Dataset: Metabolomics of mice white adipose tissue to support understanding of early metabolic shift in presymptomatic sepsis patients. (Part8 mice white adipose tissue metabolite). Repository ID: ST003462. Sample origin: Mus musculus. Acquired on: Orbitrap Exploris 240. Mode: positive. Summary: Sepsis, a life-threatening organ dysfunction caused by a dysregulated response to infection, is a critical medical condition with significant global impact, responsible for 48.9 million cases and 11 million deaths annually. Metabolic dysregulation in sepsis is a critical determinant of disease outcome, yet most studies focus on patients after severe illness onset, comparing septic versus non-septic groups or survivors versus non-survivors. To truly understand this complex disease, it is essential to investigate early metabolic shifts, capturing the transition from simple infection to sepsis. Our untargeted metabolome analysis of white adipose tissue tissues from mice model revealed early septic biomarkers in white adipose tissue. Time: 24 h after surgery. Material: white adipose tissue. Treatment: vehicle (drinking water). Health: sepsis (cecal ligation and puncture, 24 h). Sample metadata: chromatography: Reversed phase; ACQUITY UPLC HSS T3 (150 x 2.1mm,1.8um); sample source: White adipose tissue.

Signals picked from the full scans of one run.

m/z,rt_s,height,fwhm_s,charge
157.110,332,2.4e6,3,1
274.061,332,1.4e6,3,1
573.306,332,1.2e6,3,-
401.185,332,1.2e6,3,1
746.435,332,1.0e6,3,1
156.104,332,1.0e6,3,-
347.266,332,9.5e5,3,-
137.087,332,8.7e5,3,1
173.130,332,8.8e6,3,-
232.154,333,1.5e6,3,-
166.086,335,1.1e7,3,1
120.081,335,6.9e6,3,1
232.154,338,7.8e6,3,1
243.183,338,1.1e7,3,2
485.359,338,1.7e6,3,1
118.086,338,1.0e6,18,-
316.212,339,1.4e6,3,1
302.196,340,1.8e6,3,1
195.123,341,8.9e6,3,1
89.060,341,9.4e5,4,1
133.086,341,8.8e5,3,1
384.772,345,2.1e6,4,2
220.118,348,1.9e7,3,1
242.100,348,2.1e6,3,1
132.958,348,1.3e6,5,-
118.086,348,9.9e5,7,-
221.170,350,9.5e5,3,2
299.190,352,1.2e6,3,2
203.139,352,9.3e5,3,1
132.958,353,1.2e6,8,-
115.039,353,1.1e6,3,-
384.772,354,2.6e6,3,2
256.850,354,9.5e5,3,3
316.212,354,1.1e7,3,1
215.089,354,1.3e6,3,-
239.149,361,1.5e7,3,1
256.175,361,1.3e6,3,1
132.958,361,1.2e6,5,-
133.086,361,9.0e5,3,-
822.735,364,8.9e5,4,3
300.199,366,2.3e6,4,2
132.958,366,1.2e6,5,-
231.170,367,1.5e6,3,1
599.390,367,1.4e6,3,1
159.065,370,4.1e6,4,1
188.071,370,1.7e6,3,-
199.058,370,1.6e6,5,1
205.097,370,9.5e5,3,-
316.212,370,1.9e7,3,1
708.076,371,5.2e6,3,3
531.560,371,3.0e6,3,2
531.309,371,2.7e6,3,2
612.665,371,9.9e5,3,3
117.055,372,1.6e6,4,1
646.304,372,8.9e5,3,1
267.134,372,8.9e5,3,1
155.154,373,7.3e6,4,1
283.175,373,5.5e6,3,1
146.118,373,8.8e5,3,-
300.200,374,7.6e6,3,1
599.390,374,1.5e6,3,1
300.700,374,1.4e6,3,2
246.170,377,1.3e6,3,1
441.788,379,2.0e6,4,2
231.170,380,3.7e6,3,1
130.159,381,2.4e6,3,1
344.228,382,5.8e6,3,1
114.091,382,3.4e6,3,1
327.201,382,1.9e6,3,1
272.186,383,1.5e6,3,1
234.133,388,6.9e6,3,1
256.116,388,1.6e6,3,-
650.360,389,1.9e6,3,3
388.254,389,7.8e6,3,1
117.070,389,9.0e5,4,1
227.175,391,3.2e6,3,1
472.324,391,3.1e6,3,1
458.309,391,1.0e6,3,1
265.155,392,1.3e6,3,1
670.592,394,1.7e6,3,-
670.342,394,1.2e6,3,2
893.453,394,1.2e6,3,3
432.280,395,3.8e6,3,1
245.186,396,1.2e6,3,1
331.989,397,1.2e6,3,3
476.307,400,3.2e6,3,1
238.099,401,3.0e7,3,1
850.717,401,3.0e6,3,2
850.968,401,2.7e6,3,1
850.468,401,1.5e6,3,1
680.776,401,1.1e6,3,-
680.976,401,9.3e5,4,-
430.244,401,7.9e6,3,1
245.186,401,1.5e6,3,-
582.810,402,2.9e6,3,-
221.111,402,2.9e6,3,-
582.559,402,2.3e6,3,2
776.410,402,1.6e6,3,3
583.312,402,9.5e5,3,-
804.413,403,9.5e5,3,2
520.333,404,2.1e6,3,1
357.215,405,9.6e5,3,2
606.314,407,2.0e6,3,2
279.170,407,9.7e5,3,1
564.359,407,1.7e6,3,1
733.128,407,1.3e6,3,-
699.114,408,3.0e6,3,-
931.148,408,1.6e6,3,3
698.864,409,3.3e6,3,1
698.613,409,2.1e6,3,1
699.365,409,1.3e6,3,-
608.386,410,1.0e6,3,-
170.118,411,4.3e6,3,1
714.902,411,1.5e6,3,2
210.110,411,1.4e6,3,-
604.009,411,9.6e5,3,3
279.170,411,1.0e6,5,1
172.133,413,2.7e6,5,1
226.141,413,1.4e6,4,1
155.107,413,1.2e6,4,1
194.115,413,1.1e6,4,-
159.065,415,5.7e6,3,1
236.113,415,4.3e6,3,1
267.132,415,2.4e6,3,1
200.128,415,1.7e6,3,-
217.107,415,9.7e6,3,1
245.186,415,1.6e6,3,1
173.081,415,1.0e6,3,-
350.207,417,2.5e6,3,1
619.577,417,1.5e6,3,2
619.326,417,1.2e6,3,2
662.856,417,4.9e6,3,2
276.181,417,1.1e6,3,-
733.085,417,1.1e6,3,3
812.422,417,1.1e6,3,3
672.976,419,8.6e5,3,-
763.326,420,1.8e6,3,-
826.935,420,1.8e6,3,-
763.402,420,1.6e6,3,-
320.207,420,1.3e6,3,-
763.556,420,1.1e6,3,-
826.685,420,1.1e6,3,3
763.172,420,1.1e6,3,-
826.852,421,1.7e6,3,-
826.769,421,1.3e6,3,3
763.250,421,1.3e6,3,-
763.479,421,1.2e6,3,-
795.574,421,9.4e5,3,-
795.718,422,8.9e5,3,-
445.288,423,9.7e5,3,2
689.373,425,1.9e6,3,3
241.204,427,2.7e6,3,2
259.202,428,1.1e6,4,1
159.065,429,2.6e6,4,1
219.138,429,9.4e5,3,-
845.917,429,9.0e5,3,2
352.160,429,2.6e7,3,1
275.113,429,1.3e7,3,1
357.116,429,4.8e6,3,1
769.194,429,1.1e6,3,-
769.083,429,1.1e6,3,3
229.227,429,9.8e5,3,-
865.092,429,9.6e5,3,-
209.201,431,6.3e6,3,1
647.848,431,2.5e6,3,2
647.597,431,1.6e6,3,2
218.211,433,4.5e6,3,1
251.185,433,2.3e6,5,1
756.429,433,1.2e6,2,-
756.829,433,1.0e6,3,-
756.629,433,1.0e6,3,-
183.078,435,2.8e6,3,1
103.039,435,1.1e6,3,-
177.112,435,1.1e6,3,-
155.047,435,1.0e6,3,-
199.094,435,1.0e6,3,-
791.670,436,1.3e6,3,-
161.096,437,2.5e6,3,-
231.207,437,1.9e6,3,-
211.094,437,1.4e6,3,-
367.238,439,2.0e6,3,-
163.133,439,1.2e7,3,1
107.070,439,5.4e6,3,-
155.107,439,9.5e5,5,-
89.060,440,3.4e6,3,-
172.133,440,1.8e6,3,-
227.125,440,1.8e6,3,-
101.096,440,1.1e6,3,-
198.149,442,1.1e6,3,-
171.149,443,2.8e7,3,1
322.210,443,4.6e6,3,-
300.228,443,3.8e6,3,-
255.207,443,2.8e6,3,-
89.071,443,1.4e6,3,-
200.164,444,5.6e6,3,1
254.173,444,2.8e6,3,-
222.146,444,1.7e6,3,-
207.159,444,1.3e6,3,-
183.138,444,1.2e6,3,-
289.212,445,1.0e6,3,-
